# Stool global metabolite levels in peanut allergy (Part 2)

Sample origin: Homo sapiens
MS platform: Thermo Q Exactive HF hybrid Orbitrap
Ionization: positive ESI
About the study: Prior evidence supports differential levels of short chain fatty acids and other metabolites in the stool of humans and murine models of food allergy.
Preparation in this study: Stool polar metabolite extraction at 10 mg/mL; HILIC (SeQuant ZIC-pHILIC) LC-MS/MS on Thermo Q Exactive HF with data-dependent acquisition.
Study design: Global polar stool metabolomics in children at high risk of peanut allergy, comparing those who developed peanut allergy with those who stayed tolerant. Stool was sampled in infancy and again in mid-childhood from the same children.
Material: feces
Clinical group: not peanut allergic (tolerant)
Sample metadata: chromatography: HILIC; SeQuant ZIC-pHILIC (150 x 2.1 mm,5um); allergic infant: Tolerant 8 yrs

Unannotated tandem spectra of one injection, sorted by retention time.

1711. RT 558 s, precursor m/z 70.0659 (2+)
68.0503/1
70.0659/100

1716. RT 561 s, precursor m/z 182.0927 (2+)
65.0394/1
67.0424/1
68.0501/7
72.8109/1
72.8753/1
72.9383/1
75.9345/1
77.9398/1
79.2675/1
79.2948/1
79.3167/2
79.3503/1
79.3974/1
82.0659/2
82.8256/1
86.3572/1
86.6395/1
91.0550/7
94.0655/1
95.0610/27
96.2209/1
109.0765/53
119.0501/2
119.0612/1
121.0768/2
122.6585/1
123.0447/2
136.0760/11
136.0874/27
138.1031/6
145.2953/1
147.0449/2
154.2964/1
165.0541/8
182.0932/100
184.4738/1

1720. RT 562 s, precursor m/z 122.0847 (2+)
75.0764/100
122.0847/32

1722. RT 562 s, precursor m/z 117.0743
70.0659/27
71.0692/100
117.0745/37

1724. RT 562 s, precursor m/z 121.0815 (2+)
58.9327/1
64.4127/1
72.2159/1
72.2588/1
72.3294/1
74.0731/100
74.0794/25
75.0763/10
75.3185/1
75.3690/1
75.4198/1
78.6303/1
78.6532/1
78.6798/2
78.7143/1
78.7334/1
82.2700/1
85.9335/1
85.9390/1
85.9954/1
86.3588/1
90.1050/1
96.2221/1
99.0381/1
121.0805/31

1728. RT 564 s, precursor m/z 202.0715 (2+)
55.0187/1
56.0504/5
58.0660/1
58.9329/1
69.5183/1
72.3565/1
73.0291/3
74.0605/1
75.4666/1
75.5612/1
77.9406/1
78.7466/1
78.7760/1
78.7813/1
78.7912/1
78.8271/1
82.0657/2
82.4325/1
86.0967/2
86.2230/1
86.3579/1
100.0759/1
102.0555/8
114.0666/5
128.0708/17
132.2932/1
142.0500/2
142.0868/2
153.6023/1
153.6155/1
156.0658/22
156.1025/1
157.1706/1
184.0601/1
184.0965/1
202.0711/100

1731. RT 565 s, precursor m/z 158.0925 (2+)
68.0502/1
70.0659/30
71.0499/1
85.0769/2
95.0611/1
112.0874/25
113.0713/1
115.0871/1
116.0711/1
117.0743/1
141.0657/2
158.0926/100

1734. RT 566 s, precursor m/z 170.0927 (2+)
54.1262/1
55.0553/1
56.0503/1
64.4124/1
68.0504/3
70.6936/1
77.9404/1
78.5895/1
78.5952/1
78.6194/1
78.6661/1
78.7488/1
81.0457/1
82.0658/1
83.0612/3
85.8631/1
85.8917/1
85.9259/1
85.9796/1
85.9959/1
89.9643/1
93.0578/1
95.0609/15
96.0688/39
97.0766/8
107.8781/1
109.0764/23
109.3001/1
121.7770/1
122.0608/1
125.0713/3
126.1029/17
135.0636/1
152.0706/1
153.0740/3
170.0927/100

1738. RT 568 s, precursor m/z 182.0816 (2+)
58.9317/1
65.0394/2
68.0503/5
72.4879/1
75.6801/1
75.7946/1
77.8545/1
78.9218/2
79.0049/1
79.0894/1
79.1022/1
79.1268/1
80.0502/1
82.0661/2
82.4642/1
82.5591/1
82.6439/1
86.3454/1
86.3527/1
91.0549/41
94.0651/1
95.0498/18
95.0607/19
107.0498/3
107.8699/1
109.0764/38
110.0399/1
118.0657/1
119.0496/19
123.0442/28
136.0760/100
136.0871/18
137.0474/2
138.1029/4
147.0440/14
165.0547/70

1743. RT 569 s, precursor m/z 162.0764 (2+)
55.0551/49
58.0660/6
69.0344/6
70.0659/38
71.0499/11
72.0451/6
73.0656/37
76.0765/4
84.0450/4
84.0815/37
87.0448/13
88.0765/3
90.0556/44
97.0291/4
98.0606/11
98.0971/3
99.0444/5
102.0919/100
116.0710/61
116.1073/6
126.0553/16
126.0916/20
127.0392/7
144.0658/12
144.1019/12
145.0499/6
162.0796/12

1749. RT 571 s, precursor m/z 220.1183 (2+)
67.0551/2
69.0709/3
70.0662/3
75.4902/2
78.7731/3
78.8888/2
78.9070/2
78.9507/2
78.9737/3
79.0547/2
81.0344/10
82.0656/3
82.2323/2
82.2375/2
83.0499/32
84.0816/2
86.2930/2
86.3605/3
97.0655/6
125.0600/16
143.0704/100
153.6188/2
153.6331/3
153.6478/2
154.0862/3
156.1382/3
166.0866/3
172.0970/9
174.1136/3
184.0974/4
185.0642/2
185.0814/12
202.1078/16
202.1442/7
203.0918/23
220.1193/65

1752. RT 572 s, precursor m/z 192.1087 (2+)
78.2646/1
78.4628/1
82.0663/1
85.6910/1
98.0783/48
101.0699/22
111.0654/1
111.0814/1
114.0737/2
127.0763/21
130.0677/30
145.0998/100
146.0812/5
156.0747/16
174.0852/77
192.1085/13

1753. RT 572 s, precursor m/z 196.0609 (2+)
53.3510/1
54.9299/1
70.6930/1
71.6224/1
71.6265/1
71.6590/1
73.0293/4
74.7023/1
74.7070/1
74.7139/1
74.7415/1
77.8163/1
77.9856/1
77.9906/1
77.9974/1
78.0270/1
78.0347/1
80.0504/4
81.4606/1
81.4902/1
81.4953/1
81.5499/1
85.2422/1
85.2835/1
85.3218/1
96.0448/1
96.2197/1
110.0605/1
121.7801/1
124.0397/12
126.0585/1
131.7557/1
184.4674/1
196.0606/100
210.5127/1
212.0173/1

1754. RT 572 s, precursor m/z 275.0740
56.0503/1
71.9765/1
72.0807/1
77.9395/1
81.9117/1
81.9494/1
82.0484/1
84.0816/1
85.9460/1
89.8674/1
107.8757/1
130.0503/1
130.0869/1
131.1606/1
152.9785/1
152.9909/1
198.9161/1
216.8111/1
234.0770/1
239.0738/1
257.1156/1
275.0739/100

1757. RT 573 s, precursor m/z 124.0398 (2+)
53.0394/1
75.0763/3
77.0920/6
78.0347/3
79.3753/1
80.0502/15
82.8410/1
86.7043/1
95.1244/1
96.0451/9
124.0396/100

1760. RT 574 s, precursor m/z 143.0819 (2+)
59.3976/1
70.0660/49
75.3422/1
75.4409/1
75.4999/1
77.8175/1
78.6523/1
78.6821/1
78.6879/1
78.6930/2
78.8296/1
78.8436/1
78.8504/1
78.8980/1
82.1703/1
82.2294/1
82.3750/1
83.0498/1
85.9573/1
85.9966/1
86.0035/1
86.1068/1
86.1656/1
86.3595/1
89.9596/1
96.2179/1
97.0401/1
97.0766/33
97.6081/1
99.0161/1
104.0828/1
107.8738/1
109.8484/1
121.7844/1
132.5503/1
143.0816/100

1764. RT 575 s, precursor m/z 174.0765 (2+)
56.0504/8
58.9316/1
60.0453/1
68.0503/6
70.0658/2
70.6909/1
72.0811/1
73.0291/1
77.9389/1
78.5469/1
78.7520/1
78.7610/1
82.0334/1
82.1727/1
84.0453/1
85.0291/1
86.0607/26
94.2078/1
94.4584/1
96.2202/1
98.0781/2
101.0698/11
107.8762/1
111.0651/1
114.0554/100
127.0762/11
128.0708/28
128.1068/2
130.0678/25
131.0004/1
156.0741/5
156.1019/3
174.0758/61
180.5300/1

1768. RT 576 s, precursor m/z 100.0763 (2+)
55.0552/2
56.0504/1
67.0426/3
72.0816/4
75.3940/1
77.9384/1
78.6485/1
78.6847/1
78.7919/1
82.0659/100
83.0863/4
85.9954/1
86.0565/1
86.1182/1
86.3597/1
89.9701/1
90.0393/1
100.0762/86
107.8720/1

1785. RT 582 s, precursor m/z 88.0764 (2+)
58.9339/2
66.9042/1
70.0659/100
72.4276/1
72.4519/1
75.5331/1
75.5380/1
77.9428/1
78.8583/1
78.8974/1
79.2574/1
82.4796/1
82.5044/1
86.3606/1
88.0764/73
107.8760/2

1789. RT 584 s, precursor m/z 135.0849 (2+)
66.7203/1
69.4360/1
70.0660/7
71.0692/20
72.3499/1
72.3541/2
72.3630/1
72.4427/1
73.0655/8
75.4640/2
75.5189/1
75.5502/1
77.5977/1
78.7791/2
78.7882/2
78.8712/1
78.8876/1
82.3172/2
82.3328/2
82.3717/1
86.0996/2
86.1570/2
86.1711/2
86.1778/1
86.1861/1
88.0764/31
89.0796/100
90.1481/1
96.2263/1
99.1516/1
117.0741/4
120.0123/1
121.8533/1
131.7155/2
135.0849/20
153.2442/1

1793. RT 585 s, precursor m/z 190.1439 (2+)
57.0343/2
57.0707/2
58.0660/13
59.0738/5
60.0817/33
67.0550/5
70.0660/1
71.0136/1
71.0500/1
85.0291/19
85.0655/7
87.0448/2
112.0759/3
116.0714/1
130.0866/6
131.0341/8
144.1027/1
144.1384/5
172.0969/2
190.1437/100

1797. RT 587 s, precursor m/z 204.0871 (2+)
56.0505/2
57.0343/2
68.0502/12
70.0659/3
72.3028/2
74.0608/3
78.7205/2
78.7254/2
78.7302/2
78.7699/2
78.9085/2
84.0450/6
84.0814/5
85.0291/3
86.0435/2
94.0656/6
94.6296/1
96.0448/6
98.0604/3
109.0287/1
112.0761/36
114.0549/2
126.0549/10
131.6476/2
134.0450/2
138.0552/27
140.0707/100
140.1063/1
144.0654/10
153.5376/2
158.0813/68
158.1176/2
168.0653/9
186.0762/52
186.1126/6
204.0865/43

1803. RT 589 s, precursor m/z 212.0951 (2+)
58.0660/5
59.0499/1
72.0816/4
87.0447/1
88.0763/1
90.0920/3
123.0112/3
126.0549/1
168.0689/1
212.0951/100

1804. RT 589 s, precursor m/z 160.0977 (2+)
55.0551/68
58.0663/4
59.0500/16
60.0816/85
83.0499/18
96.0814/6
101.0602/100

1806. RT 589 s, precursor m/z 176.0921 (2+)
55.0551/2
57.7617/1
58.0661/1
58.9335/1
60.0449/1
67.0549/2
68.0503/2
69.0345/7
70.0657/2
71.5324/1
77.8730/1
77.9385/1
77.9978/1
78.0282/1
78.1521/1
82.0658/5
84.0814/6
86.0606/2
86.3595/2
87.0447/32
90.0555/6
93.3239/1
94.0658/7
96.0808/1
96.2231/2
107.8786/2
112.0761/52
114.0553/2
116.0712/2
130.0865/53
130.1230/6
140.0708/4
140.1067/1
158.0812/19
159.0621/1
176.0919/100

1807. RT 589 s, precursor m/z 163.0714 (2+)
55.0552/2
56.0504/30
57.0707/2
58.9343/1
60.0816/5
61.0848/2
74.0243/5
74.0608/100
75.2934/2
77.9400/2
78.5964/2
78.6015/2
78.6419/2
78.6469/1
78.6838/2
82.1278/2
82.1763/2
84.0450/3
85.0291/2
85.9028/2
85.9181/1
86.0325/3
89.0604/5
96.2204/1
99.0553/2
100.0222/4
102.0555/58
103.0394/5
103.0952/6
104.0430/6
120.0659/81
121.7850/2
145.0612/5
146.0267/4
152.9214/2
180.6787/1

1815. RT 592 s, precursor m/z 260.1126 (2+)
57.0344/2
67.0549/1
70.0659/1
82.0658/1
84.0814/8
85.0654/1
94.0658/1
96.0450/1
109.0526/4
110.0605/3
120.0445/1
122.0603/21
124.0394/1
129.1023/1
130.0507/1
138.0551/6
147.1132/1
150.0549/2
196.0970/7
209.9835/1
212.0918/11
214.1073/5
224.0917/4
242.1024/16
243.1708/1
260.1129/100

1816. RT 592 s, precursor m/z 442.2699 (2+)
58.0660/1
72.0816/20
84.0816/2
100.0762/1
107.0496/39
112.1125/1
121.0655/1
149.0601/1
205.1338/5
206.1177/30
220.1336/3
223.1444/2
276.2072/5
277.1912/4
294.2175/4
425.2436/5
442.2703/100

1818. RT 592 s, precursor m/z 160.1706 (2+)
55.0551/75
58.0663/4
59.0500/19
60.0817/87
83.0499/21
101.0602/100

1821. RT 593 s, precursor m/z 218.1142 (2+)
54.1218/1
56.0507/1
64.4106/1
67.0552/1
69.0345/4
69.0457/1
72.7452/1
73.0294/1
79.2247/1
82.0658/5
83.0657/1
84.0451/1
84.0818/2
86.0607/6
87.0448/19
90.0557/12
90.7040/1
95.3697/1
98.0608/2
104.0711/9
107.8713/1
126.0924/4
128.0713/3
129.0664/1
132.0777/1
139.0959/1
144.0658/5
154.0870/3
170.0818/1
172.0961/11
172.1324/2
182.0818/3
200.0906/2
200.1107/1
211.2851/1
218.1129/100
